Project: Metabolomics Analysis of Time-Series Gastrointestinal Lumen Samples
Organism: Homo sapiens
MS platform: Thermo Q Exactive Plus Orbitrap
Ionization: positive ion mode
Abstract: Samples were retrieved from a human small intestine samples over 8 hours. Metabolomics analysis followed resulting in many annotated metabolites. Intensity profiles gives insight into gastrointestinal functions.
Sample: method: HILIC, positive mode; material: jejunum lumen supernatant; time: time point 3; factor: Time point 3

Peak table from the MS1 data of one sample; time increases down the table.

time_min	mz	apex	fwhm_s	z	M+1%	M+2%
5.23	342.2282	2.4e5	5	-	-	-
5.23	444.3116	2.3e5	3	1	39	-
5.23	102.1280	2.3e6	3	-	-	-
5.23	465.3334	2.0e6	4	1	28	-
5.23	493.3648	1.2e6	5	1	26	-
5.23	146.9807	9.3e5	31	-	-	-
5.23	841.5706	6.1e5	3	1	53	15
5.23	520.2716	4.6e5	4	-	-	-
5.23	214.0297	4.1e5	4	-	-	-
5.23	412.2857	4.0e5	5	1	32	-
5.23	102.0916	3.3e5	6	-	-	-
5.23	100.1123	2.7e5	11	-	-	-
5.23	120.0810	2.5e5	3	-	-	-
5.25	114.0665	2.1e6	4	-	-	-
5.27	165.0915	6.6e5	2	-	-	-
5.27	429.3737	4.7e5	3	1	33	-
5.27	214.0363	3.5e5	4	-	-	-
5.28	79.0214	2.6e5	25	-	-	-
5.29	102.1280	2.0e6	6	-	-	-
5.30	379.1510	3.4e5	3	-	-	-
5.31	74.0966	1.6e6	6	-	-	-
5.31	508.3765	1.1e6	6	1	29	4
5.31	428.3169	5.1e5	2	1	31	-
5.31	431.3852	4.1e5	13	1	34	-
5.31	360.2755	3.7e5	3	-	-	-
5.31	88.1123	1.9e6	15	1	7	-
5.31	717.5923	1.6e6	4	1	53	12
5.31	214.0307	5.2e5	3	-	-	-
5.31	358.2596	4.7e5	3	1	21	-
5.31	86.0966	3.9e5	3	-	-	-
5.31	761.3405	3.3e5	4	1	35	-
5.31	531.3113	2.4e5	2	-	-	-
5.32	105.1106	2.0e6	1	-	-	-
5.33	392.2554	2.0e6	3	1	20	-
5.34	112.1575	8.2e5	4	-	-	-
5.34	545.3633	4.9e5	3	1	25	-
5.34	214.1057	4.7e5	34	-	-	-
5.34	703.5767	2.8e5	3	1	70	-
5.34	760.2005	2.4e5	3	-	-	-
5.34	247.1671	8.6e5	17	1	18	-
